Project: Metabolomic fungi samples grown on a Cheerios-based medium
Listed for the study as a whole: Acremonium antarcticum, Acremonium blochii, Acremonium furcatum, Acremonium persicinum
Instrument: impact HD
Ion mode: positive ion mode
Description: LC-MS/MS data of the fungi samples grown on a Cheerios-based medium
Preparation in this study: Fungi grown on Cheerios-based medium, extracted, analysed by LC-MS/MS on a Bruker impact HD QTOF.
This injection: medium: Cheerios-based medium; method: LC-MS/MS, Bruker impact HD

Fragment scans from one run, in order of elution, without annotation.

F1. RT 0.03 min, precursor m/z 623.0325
strong (>30%): 477.9904 540.0055 558.0169 623.0316
medium (5-30%): 331.9540 393.9700 413.9773 415.9718 455.9875 475.9936

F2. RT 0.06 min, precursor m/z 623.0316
strong (>30%): 477.9896 540.0062 558.0167 623.0319
medium (5-30%): 331.9555 393.9703 413.9779 415.9737 455.9886 475.9949

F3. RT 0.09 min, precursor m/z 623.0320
strong (>30%): 477.9906 540.0069 623.0327
medium (5-30%): 393.9709 413.9791 415.9731 455.9870 475.9948 541.0078 558.0168

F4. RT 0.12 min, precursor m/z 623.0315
strong (>30%): 477.9902 540.0060 558.0181 623.0327
medium (5-30%): 331.9534 393.9711 413.9774 415.9734 455.9893 475.9970

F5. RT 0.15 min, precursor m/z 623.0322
strong (>30%): 477.9885 540.0076 623.0328
medium (5-30%): 393.9691 413.9768 415.9745 455.9884 475.9949 541.0085 558.0159

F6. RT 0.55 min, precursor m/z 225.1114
strong (>30%): 123.0452
medium (5-30%): 95.0492 96.0526 124.0485 147.0456 165.0202 165.0554 179.0362
weak (<5%): 122.0604 135.0464

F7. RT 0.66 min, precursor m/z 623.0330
strong (>30%): 477.9915 540.0070 623.0327
medium (5-30%): 393.9699 413.9783 415.9747 455.9892 475.9922 541.0106 558.0171

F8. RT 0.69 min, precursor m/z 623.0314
strong (>30%): 477.9890 540.0073 558.0162 623.0323
medium (5-30%): 393.9716 413.9786 415.9729 455.9887 475.9948 541.0092

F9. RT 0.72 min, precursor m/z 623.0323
strong (>30%): 540.0054 623.0318
medium (5-30%): 331.9555 393.9698 413.9805 415.9756 455.9858 475.9944 477.9905 558.0176

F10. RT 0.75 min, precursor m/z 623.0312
strong (>30%): 477.9896 540.0057 623.0318
medium (5-30%): 331.9557 393.9706 413.9774 415.9749 455.9886 475.9966 558.0180

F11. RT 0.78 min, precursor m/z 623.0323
strong (>30%): 477.9898 540.0075 623.0323
medium (5-30%): 393.9720 413.9782 415.9713 455.9870 475.9942 541.0073 558.0178

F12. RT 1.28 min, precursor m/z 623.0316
strong (>30%): 540.0065 623.0326
medium (5-30%): 331.9541 393.9730 413.9783 415.9748 455.9886 475.9937 477.9895 558.0168

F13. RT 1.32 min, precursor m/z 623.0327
strong (>30%): 540.0063 623.0314
medium (5-30%): 393.9700 413.9732 415.9720 455.9907 475.9953 477.9902 541.0082 558.0171

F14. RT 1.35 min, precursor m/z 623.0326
strong (>30%): 540.0053 623.0316
medium (5-30%): 393.9713 413.9754 415.9727 455.9894 475.9934 477.9897 541.0092 558.0166

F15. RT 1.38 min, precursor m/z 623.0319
strong (>30%): 477.9902 540.0074 558.0167 623.0345
medium (5-30%): 393.9717 413.9743 415.9778 455.9893 475.9937 541.0057

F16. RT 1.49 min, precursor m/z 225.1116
strong (>30%): 135.0450 163.0408 191.0354
medium (5-30%): 107.0505 121.0298 123.0810 165.0206 167.0363 179.0332 181.0528

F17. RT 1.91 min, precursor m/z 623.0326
strong (>30%): 477.9914 540.0063 623.0325
medium (5-30%): 331.9571 393.9725 413.9774 415.9736 455.9886 475.9937 558.0186

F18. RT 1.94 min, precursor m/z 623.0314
strong (>30%): 477.9895 540.0068 623.0318
medium (5-30%): 393.9734 413.9798 415.9709 455.9885 475.9957 541.0098 558.0162

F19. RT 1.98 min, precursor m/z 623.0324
strong (>30%): 477.9882 540.0067 623.0308
medium (5-30%): 331.9524 393.9720 413.9761 415.9744 455.9869 475.9932 558.0164

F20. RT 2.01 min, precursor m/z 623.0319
strong (>30%): 477.9907 540.0073 623.0315
medium (5-30%): 393.9697 413.9760 415.9728 455.9893 475.9947 541.0093 558.0145

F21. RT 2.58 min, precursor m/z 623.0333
strong (>30%): 540.0074 623.0322
medium (5-30%): 331.9575 393.9702 413.9762 415.9741 455.9883 475.9934 477.9900 558.0161

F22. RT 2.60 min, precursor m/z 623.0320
strong (>30%): 477.9901 540.0059 623.0328
medium (5-30%): 393.9702 413.9788 415.9742 455.9868 475.9932 541.0119 558.0146

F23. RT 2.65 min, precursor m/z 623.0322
strong (>30%): 540.0087 623.0303
medium (5-30%): 331.9543 393.9732 413.9763 415.9723 455.9894 475.9915 477.9908 558.0168

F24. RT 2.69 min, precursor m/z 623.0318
strong (>30%): 540.0070 623.0316
medium (5-30%): 393.9697 413.9760 415.9745 455.9895 475.9931 477.9910 541.0103 558.0179

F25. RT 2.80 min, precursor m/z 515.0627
strong (>30%): 207.0300 273.0190
medium (5-30%): 146.0624 156.0106 179.0349 241.0074 243.0075 245.0066 275.0179 407.0161

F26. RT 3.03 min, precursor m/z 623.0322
strong (>30%): 146.0245 177.0672 303.1219 311.1045 540.0073 623.0325
medium (5-30%): 252.0669 341.1596 477.9909 558.0159

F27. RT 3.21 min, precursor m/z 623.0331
strong (>30%): 477.9900 540.0061 623.0345
medium (5-30%): 331.9533 351.9620 393.9730 415.9719 455.9883 475.9940 558.0163

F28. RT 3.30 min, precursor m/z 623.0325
strong (>30%): 540.0076 623.0326
medium (5-30%): 393.9702 413.9774 415.9720 455.9873 475.9938 477.9894 541.0098 558.0209

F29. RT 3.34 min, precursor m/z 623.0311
strong (>30%): 477.9940 540.0062 623.0326
medium (5-30%): 319.1157 325.1626 393.9706 415.9749 455.9851 475.9918 558.0138

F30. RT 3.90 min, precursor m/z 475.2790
strong (>30%): 244.1322 262.1425 403.2224 475.2786
medium (5-30%): 194.1552 208.1325 245.1344 263.1451 385.2121 404.2250

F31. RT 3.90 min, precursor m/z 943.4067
strong (>30%): 475.2799 476.2795
medium (5-30%): 197.0802 209.0816 211.0943 222.1548 421.1672 477.2868 483.1995 491.2549

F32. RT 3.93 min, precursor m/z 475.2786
strong (>30%): 244.1328 262.1433 403.2204 475.2778
medium (5-30%): 194.1557 208.1292 245.1335 263.1448 404.2267 457.2720

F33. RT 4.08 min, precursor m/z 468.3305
strong (>30%): 408.3096 468.3309
medium (5-30%): 409.3122
weak (<5%): 322.1958 410.3116 466.3142

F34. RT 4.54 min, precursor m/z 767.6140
strong (>30%): 406.2940 437.1954
medium (5-30%): 294.2820 366.2981 369.1885 384.3120 407.2981 408.3104 438.1966 439.1963

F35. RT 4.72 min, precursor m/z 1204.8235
strong (>30%): 1204.8236
medium (5-30%): 617.3906 635.4026 748.4877 861.5662 1202.8116
weak (<5%): 208.1343 618.3936 636.4065 946.6217

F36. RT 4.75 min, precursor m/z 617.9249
strong (>30%): 194.1555 222.1500 586.4309
medium (5-30%): 111.0811 195.1590 223.1534 312.2298 410.3308 546.3575 587.4352

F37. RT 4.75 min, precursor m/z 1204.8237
strong (>30%): 1204.8236
medium (5-30%): 222.1500 631.4088 649.4175 762.5022
weak (<5%): 650.4196 763.5041 875.5820 960.6377 1202.8127

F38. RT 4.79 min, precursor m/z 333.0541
strong (>30%): 318.0301 320.0281 333.0544
medium (5-30%): 102.0930 119.0859 123.0811 145.0524 145.1008 303.0078 319.0349

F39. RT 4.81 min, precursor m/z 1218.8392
strong (>30%): 1218.8397
medium (5-30%): 631.4058 649.4172 762.5003
weak (<5%): 222.1504 564.3635 632.4134 763.5043 875.5845 960.6355

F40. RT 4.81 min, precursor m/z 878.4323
strong (>30%): 354.1945 878.4322
medium (5-30%): 136.0623 219.1394 245.1178 355.1962 598.2980 834.4424 860.4195 861.4274

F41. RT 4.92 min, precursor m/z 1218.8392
strong (>30%): 1218.8392
medium (5-30%): 222.1494 631.4079 649.4164 762.5032 875.5821 960.6341
weak (<5%): 632.4097 650.4222 1216.8218

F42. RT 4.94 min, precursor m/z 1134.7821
strong (>30%): 1134.7831
medium (5-30%): 464.3131 531.3551 549.3654 550.3681 662.4484 663.4510 775.5325 860.5829
weak (<5%): 776.5339

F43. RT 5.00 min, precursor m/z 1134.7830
strong (>30%): 649.4171 1134.7847
medium (5-30%): 531.3533 549.3660 631.4012 662.4518 762.5005 775.5298 875.5877 960.6424

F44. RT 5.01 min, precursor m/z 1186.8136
strong (>30%): 1186.8149
medium (5-30%): 222.1499 546.3525 613.3959 614.3994 631.4057 632.4114 744.4900 857.5753 942.6245

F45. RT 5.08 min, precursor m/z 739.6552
strong (>30%): 296.3325 314.3437
medium (5-30%): 297.3331 315.3463 324.2861 366.3025
weak (<5%): 222.1497 367.3038 426.3235 600.5223

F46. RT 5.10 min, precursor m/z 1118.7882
strong (>30%): 1118.7881
medium (5-30%): 531.3552 549.3653 662.4479 775.5322 860.5842
weak (<5%): 464.3153 550.3680 663.4526 861.5894

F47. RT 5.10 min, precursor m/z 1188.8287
strong (>30%): 1188.8285
medium (5-30%): 222.1503 615.4109 616.4158 631.4062 633.4225 746.5049 859.5867 944.6398 1186.8131

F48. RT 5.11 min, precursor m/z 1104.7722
strong (>30%): 1104.7727
medium (5-30%): 314.3433 524.2763 531.3550 549.3623 550.3708 662.4510 775.5262 860.5767 861.5889

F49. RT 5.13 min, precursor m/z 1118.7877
strong (>30%): 1118.7877
medium (5-30%): 531.3557 549.3656 550.3682 662.4479 775.5317 860.5820
weak (<5%): 532.3580 663.4521 776.5328

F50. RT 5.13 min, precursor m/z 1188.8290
strong (>30%): 1188.8263
medium (5-30%): 222.1493 615.4076 631.4063 633.4241 649.4147 762.5008 875.5836 960.6330 961.6389

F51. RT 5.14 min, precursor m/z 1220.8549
strong (>30%): 1220.8545
medium (5-30%): 222.1503 617.4252 618.4265 635.4389 636.4404 748.5218 861.6013 946.6573 1218.8420

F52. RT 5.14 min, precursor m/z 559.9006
strong (>30%): 194.1553 222.1494 223.1531 531.3543
medium (5-30%): 111.0824 195.0667 259.2142 263.1286 446.3035 549.3622

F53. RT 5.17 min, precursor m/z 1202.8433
strong (>30%): 1202.8462
medium (5-30%): 615.4116 616.4150 633.4223 634.4268 746.5062 859.5869 1200.8290
weak (<5%): 222.1490 547.2284

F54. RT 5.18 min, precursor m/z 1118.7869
strong (>30%): 547.2305 1118.7875
medium (5-30%): 355.1999 454.2665 531.3541 548.2382 549.3659 752.4313 775.5247 837.4797

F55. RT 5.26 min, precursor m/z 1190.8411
strong (>30%): 1190.8451
medium (5-30%): 222.1499 617.4222 631.4056 635.4352 649.4189 762.4994 875.5894 960.6365 961.6345

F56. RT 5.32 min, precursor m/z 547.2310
strong (>30%): 311.1290 459.2509 485.2301 503.2416 547.2307
medium (5-30%): 285.1125 293.1164 309.1466 460.2546 529.2197

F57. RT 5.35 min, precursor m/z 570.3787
strong (>30%): 257.0463 296.3317 570.3801
medium (5-30%): 258.0506 285.1100 297.3347 311.1283 314.3433 567.2526
weak (<5%): 229.0484

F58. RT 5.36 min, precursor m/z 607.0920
strong (>30%): 284.1056 318.0659
medium (5-30%): 137.0596 209.0816 269.0829 285.1091 304.0502 305.0457 319.0683 320.0644

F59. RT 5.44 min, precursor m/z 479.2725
strong (>30%): 130.0656 182.0972 187.0339 406.2763 407.2798 421.2982 433.2366
medium (5-30%): 422.3022 476.3019 477.2264

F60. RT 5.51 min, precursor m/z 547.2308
strong (>30%): 459.2513 485.2314 503.2396 547.2303
medium (5-30%): 241.1205 254.0827 293.1152 309.1467 460.2560 529.2191
